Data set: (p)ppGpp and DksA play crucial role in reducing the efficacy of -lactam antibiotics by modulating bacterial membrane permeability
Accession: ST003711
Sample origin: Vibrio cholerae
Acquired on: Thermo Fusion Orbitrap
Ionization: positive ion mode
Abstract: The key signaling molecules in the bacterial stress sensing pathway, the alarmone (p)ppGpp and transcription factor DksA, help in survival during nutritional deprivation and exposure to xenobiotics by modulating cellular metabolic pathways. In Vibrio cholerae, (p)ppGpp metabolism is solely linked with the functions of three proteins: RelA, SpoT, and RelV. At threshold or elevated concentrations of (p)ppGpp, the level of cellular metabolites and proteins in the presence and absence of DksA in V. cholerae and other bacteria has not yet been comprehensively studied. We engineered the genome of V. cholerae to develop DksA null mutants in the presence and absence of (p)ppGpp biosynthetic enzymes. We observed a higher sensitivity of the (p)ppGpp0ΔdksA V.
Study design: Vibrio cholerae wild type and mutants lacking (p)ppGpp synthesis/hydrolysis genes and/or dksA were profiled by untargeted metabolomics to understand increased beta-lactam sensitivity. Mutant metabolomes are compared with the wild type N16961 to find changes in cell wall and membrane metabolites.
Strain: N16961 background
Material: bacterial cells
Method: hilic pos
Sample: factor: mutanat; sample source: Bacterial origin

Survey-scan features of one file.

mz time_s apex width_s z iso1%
156.0422 316 4.4e4 12 - -
159.1128 316 3.9e4 9 - -
320.7167 316 3.1e4 30 - -
141.1023 316 2.7e4 7 - -
246.1449 316 2.5e4 9 - -
402.2349 316 2.4e4 11 - -
468.5819 316 2.1e4 29 - -
298.1164 316 1.8e4 13 - -
186.8283 316 1.8e4 52 - -
264.7554 316 1.7e4 29 - -
544.5119 316 1.5e4 29 - -
299.9027 316 1.5e4 11 - -
488.5508 316 9.7e3 27 - -
620.4417 316 9.6e3 23 - -
558.4887 316 8.8e3 27 - -
304.7428 316 7.5e3 30 - -
600.4728 316 7.4e3 21 - -
287.7799 316 7.3e3 21 - -
622.4393 316 7.1e3 21 - -
158.0965 316 5.3e3 66 - -
152.0706 316 5.1e3 14 - -
102.0373 318 5.8e4 14 - -
241.2037 318 4.7e4 7 - -
104.0530 318 4.0e4 14 - -
113.1074 318 3.2e4 13 - -
398.1689 318 2.7e4 14 - -
225.9701 318 1.7e4 13 - -
96.9219 318 1.7e4 59 - -
325.2234 318 1.6e4 9 - -
283.9288 318 1.5e4 11 - -
560.4859 318 1.2e4 16 - -
452.6079 318 1.2e4 32 - -
436.1248 318 1.0e4 14 - -
562.4831 318 9.5e3 27 - -
340.6855 318 9.1e3 34 - -
526.5406 318 8.4e3 27 - -
209.9962 318 8.3e3 11 - -
102.0550 318 8.1e3 14 - -
351.0702 318 7.6e3 13 - -
135.0276 318 6.7e3 9 - -
